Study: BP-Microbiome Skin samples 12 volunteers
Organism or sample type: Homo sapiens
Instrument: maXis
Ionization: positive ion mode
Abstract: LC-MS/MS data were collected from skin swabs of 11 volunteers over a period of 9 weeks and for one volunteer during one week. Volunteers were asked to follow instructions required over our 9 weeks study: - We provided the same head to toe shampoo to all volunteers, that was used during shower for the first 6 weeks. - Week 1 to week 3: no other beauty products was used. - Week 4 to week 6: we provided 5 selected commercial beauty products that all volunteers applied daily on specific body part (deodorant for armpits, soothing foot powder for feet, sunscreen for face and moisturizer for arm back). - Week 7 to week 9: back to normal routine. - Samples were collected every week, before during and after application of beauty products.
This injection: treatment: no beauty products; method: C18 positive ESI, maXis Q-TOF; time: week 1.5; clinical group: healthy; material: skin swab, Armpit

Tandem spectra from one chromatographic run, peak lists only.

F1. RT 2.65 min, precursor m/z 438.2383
90.9748 22
110.0693 21
280.1679 23
303.1165 25
328.8835 27
408.9570 37
428.1687 32
429.1483 24
436.0865 24
438.2418 100

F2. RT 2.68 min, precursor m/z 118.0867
101.1138 20
118.0875 100

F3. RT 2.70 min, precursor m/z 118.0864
98.6048 13
118.0863 100

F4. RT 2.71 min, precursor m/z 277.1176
120.0820 100
140.0706 33
149.0300 33
151.0462 28
166.0828 30
167.0950 32
205.1442 26
225.0075 31
241.1442 54
277.1210 72

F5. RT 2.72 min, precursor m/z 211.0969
93.0724 38
98.0607 38
104.0594 47
112.8733 32
131.0724 37
139.0748 36
186.0387 36
192.0573 34
195.1248 100
211.0964 36

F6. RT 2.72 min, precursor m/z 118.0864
116.9648 14
118.0861 100

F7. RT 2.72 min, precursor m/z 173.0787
81.0667 28
85.0193 26
85.0647 52
127.0754 100
137.0589 33
149.9438 25
153.0513 36
155.0710 94
155.0994 41
173.0754 62

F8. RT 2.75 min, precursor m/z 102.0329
79.0179 100
84.9607 93
88.0212 88
89.0210 97

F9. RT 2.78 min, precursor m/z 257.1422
128.1086 30
129.0637 50
130.0517 56
130.0911 34
131.0520 36
193.0228 32
214.1008 27
240.1228 30
255.1225 34
257.1455 100

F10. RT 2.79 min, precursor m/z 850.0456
455.0564 42
601.0168 35
631.7127 38
635.9719 38
675.9867 42
679.1847 37
735.3300 37
808.0002 100
810.0013 44
850.0381 44

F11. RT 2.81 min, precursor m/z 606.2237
219.1067 38
258.2726 33
343.1232 41
368.2349 33
382.9592 33
421.0002 33
443.1805 35
564.9736 40
604.3356 39
606.2255 100

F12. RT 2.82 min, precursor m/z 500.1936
127.0459 34
140.0683 35
151.0365 41
176.1363 33
285.1611 33
319.0652 34
360.0260 35
460.2747 38
497.2937 37
500.1884 100

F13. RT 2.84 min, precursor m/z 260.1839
125.0617 29
137.0963 24
139.1124 20
144.1085 39
148.9961 24
201.1128 18
224.0841 23
260.1845 100

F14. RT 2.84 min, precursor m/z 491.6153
116.0679 63
183.1031 55
199.1300 70
210.0882 70
295.1313 100
333.0206 59
389.0481 65
411.2314 58
441.2909 71
489.1350 84

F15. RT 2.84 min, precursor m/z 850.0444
233.0550 31
241.0185 30
319.9303 36
333.1584 27
563.9676 33
675.9680 45
675.9994 28
807.9962 100
809.0002 30
850.0357 40

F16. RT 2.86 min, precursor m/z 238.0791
91.0885 74
125.0261 47
137.0636 32
159.0784 13
161.0780 39
177.1060 51
219.0830 43
219.1027 82
238.0757 100

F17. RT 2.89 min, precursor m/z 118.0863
114.9739 16
118.0850 100

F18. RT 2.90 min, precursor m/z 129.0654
89.5093 40
98.5099 50
106.5379 39
129.0686 100

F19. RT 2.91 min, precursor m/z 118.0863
117.0681 29
118.0870 100
118.1158 43
118.1331 20

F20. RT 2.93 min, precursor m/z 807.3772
210.0826 46
247.9345 53
287.1310 53
291.0798 42
336.1663 83
373.1112 46
379.1815 45
535.1559 59
547.1610 46
551.2404 100

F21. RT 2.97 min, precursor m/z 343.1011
106.0378 34
127.0392 29
162.0256 26
181.0527 100
225.0494 29
283.0735 28
299.1286 26
316.0293 34
326.2318 29
343.1060 55

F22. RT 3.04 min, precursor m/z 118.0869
99.0474 29
118.0850 100

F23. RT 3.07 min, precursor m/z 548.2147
113.9658 62
210.9680 80
267.1648 79
361.0226 58
498.4870 61
525.9975 68
526.9958 100
527.9964 69
531.0201 67
548.2154 100

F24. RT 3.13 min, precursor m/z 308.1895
95.0874 41
151.1122 100
166.1226 46
169.1226 51
226.1272 43
247.8530 50
280.0347 43
290.1411 50
291.1280 42
308.1941 57

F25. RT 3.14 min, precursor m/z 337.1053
223.0765 37
265.0544 41
301.1606 28
319.0972 35
319.1895 33
319.2878 41
334.2952 22
337.1046 100

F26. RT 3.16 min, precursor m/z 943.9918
210.9968 18
227.9154 16
351.2089 17
365.1786 40
366.2019 18
575.2213 17
603.1908 25
614.1047 18
629.1422 18
943.9837 100

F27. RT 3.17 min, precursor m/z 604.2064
130.0412 26
133.1104 27
139.0725 22
285.1913 26
288.9299 23
346.1346 21
413.1848 32
452.0421 35
517.2891 25
604.2089 100

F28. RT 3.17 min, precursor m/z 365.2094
109.1014 87
151.1113 59
169.1274 87
179.0491 100
179.0956 64
181.0447 59
330.1631 57
347.1653 75
347.1951 55
348.1481 55

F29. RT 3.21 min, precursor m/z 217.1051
107.0824 15
135.1064 23
174.9642 27
176.0387 14
187.0489 30
200.8196 16
201.1070 18
211.0489 16
214.1038 25
217.1034 100

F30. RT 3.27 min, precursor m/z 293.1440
109.1016 36
133.0669 37
151.0492 37
151.1122 33
162.0179 28
211.1232 29
247.1649 35
254.0124 30
291.2458 35
293.1466 100

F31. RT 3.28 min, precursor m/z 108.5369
77.9998 55
87.0031 40
90.5240 60
97.5122 40
98.5106 100
99.0099 34
106.5256 50

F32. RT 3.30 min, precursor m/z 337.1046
209.1125 45
215.0501 41
227.1237 37
254.9955 31
255.0400 30
274.9548 34
285.1476 34
300.1161 34
301.1597 50
337.1036 100

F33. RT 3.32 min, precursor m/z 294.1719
138.0218 50
154.0194 49
177.0159 42
198.1577 43
226.1481 51
236.0019 43
257.0407 57
268.9522 41
277.1743 100
279.0906 48

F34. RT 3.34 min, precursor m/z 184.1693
97.0660 11
97.9699 9
114.9622 8
142.0610 10
150.0656 10
158.9907 8
159.9949 12
165.9970 8
181.1125 9
184.1685 100

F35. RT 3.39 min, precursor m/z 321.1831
107.0885 24
110.0693 19
115.1104 23
144.0130 38
151.0878 25
162.0232 100
201.0732 25
304.1590 78
305.1646 25
321.1870 74

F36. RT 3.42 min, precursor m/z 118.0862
107.5169 23
118.0881 100

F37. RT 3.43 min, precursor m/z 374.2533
85.0312 15
93.0686 17
97.0651 14
98.0646 14
100.0928 17
153.1227 17
199.1679 21
315.1710 16
358.6994 16
374.2513 100

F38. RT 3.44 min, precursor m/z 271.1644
84.0470 44
125.0955 46
129.0642 100
130.0515 53
144.1275 78
147.0732 46
153.1252 41
169.0874 48
255.1955 49
257.0695 56

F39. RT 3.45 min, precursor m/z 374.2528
111.0814 6
135.1143 14
144.1047 5
149.1316 9
153.1263 7
171.1378 8
184.0754 7
199.1805 6
323.0939 6
374.2545 100

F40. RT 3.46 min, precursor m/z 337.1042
81.0685 73
97.1004 69
227.0129 86
251.1311 80
254.9860 63
272.9674 100
287.0002 41
317.1717 81
332.2483 80
335.1807 92

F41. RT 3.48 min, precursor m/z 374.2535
135.1217 12
171.1410 11
230.1417 10
276.7080 12
277.0884 19
285.1711 13
337.1568 10
355.1804 10
355.3228 12
374.2517 100

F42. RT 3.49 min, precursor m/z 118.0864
75.8916 14
99.6935 21
107.5148 20
108.3926 26
111.9712 17
118.0883 100

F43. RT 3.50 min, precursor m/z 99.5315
88.0253 100
91.0279 46
97.0290 45

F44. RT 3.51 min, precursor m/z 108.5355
86.0065 29
95.5085 30
98.0115 40
98.5137 100
98.7411 9

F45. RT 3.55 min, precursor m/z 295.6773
85.0289 41
95.0847 33
116.0144 63
135.0349 35
144.0124 54
162.0219 84
163.1098 45
179.0494 100
207.1553 37
287.1756 40

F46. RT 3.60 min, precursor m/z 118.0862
99.3148 13
118.0874 100

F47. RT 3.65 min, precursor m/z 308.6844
81.0703 54
85.0322 46
101.0598 41
145.0647 40
189.1619 44
231.1773 40
242.1959 41
248.1755 47
307.1132 37
307.1596 100

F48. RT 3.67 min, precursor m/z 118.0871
91.0544 11
118.0855 100

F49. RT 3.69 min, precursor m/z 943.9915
299.1562 28
595.0569 28
605.2303 27
619.1895 23
681.2173 24
843.8016 25
858.7834 27
920.4330 28
935.6761 23
943.9902 100

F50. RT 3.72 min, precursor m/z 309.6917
85.0302 69
162.0229 100
163.0241 57
176.1205 41
179.0458 55
183.1461 42
219.1479 40
220.1658 98
292.1722 62
301.6852 42

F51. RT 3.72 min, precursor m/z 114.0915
77.6087 36
114.0923 100

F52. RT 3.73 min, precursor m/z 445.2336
144.0202 54
162.0203 50
179.0479 72
179.0823 45
185.1397 43
187.1467 82
229.1595 39
230.1145 56
247.1741 52
445.2335 100

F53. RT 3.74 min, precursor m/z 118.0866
116.9691 28
118.0863 100

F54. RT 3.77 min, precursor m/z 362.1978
119.0032 27
122.0285 34
123.0776 60
124.0211 31
128.1011 30
141.0904 100
203.1417 30
268.9977 29
301.6815 30
353.1785 33

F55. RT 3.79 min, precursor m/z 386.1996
122.0250 34
141.0935 34
167.1026 34
174.8694 41
175.0929 36
177.1639 36
231.1709 37
247.1677 100
265.9318 33
351.2197 39

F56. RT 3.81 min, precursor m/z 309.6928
83.0820 31
85.0378 33
117.0121 31
162.0204 75
164.0231 36
179.0468 100
220.1647 32
267.0981 36
272.1763 30
300.6983 39

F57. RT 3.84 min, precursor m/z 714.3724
92.9114 22
104.1077 35
161.1310 18
184.0712 56
325.0550 20
357.9957 20
549.9821 19
597.2052 19
712.3568 34
714.3735 100

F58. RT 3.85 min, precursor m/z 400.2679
111.8408 18
171.0629 18
193.1526 20
240.0627 16
368.2920 17
370.6955 19
374.2175 16
378.1348 15
398.2496 23
400.2686 100

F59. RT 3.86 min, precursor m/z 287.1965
83.0584 61
111.1229 63
125.0350 70
129.0637 100
130.0513 69
139.0514 58
147.0754 77
158.1496 65
250.9641 58
287.1922 74

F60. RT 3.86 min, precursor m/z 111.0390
87.0012 63
91.9577 12
99.0138 52
101.1217 27
102.0313 100
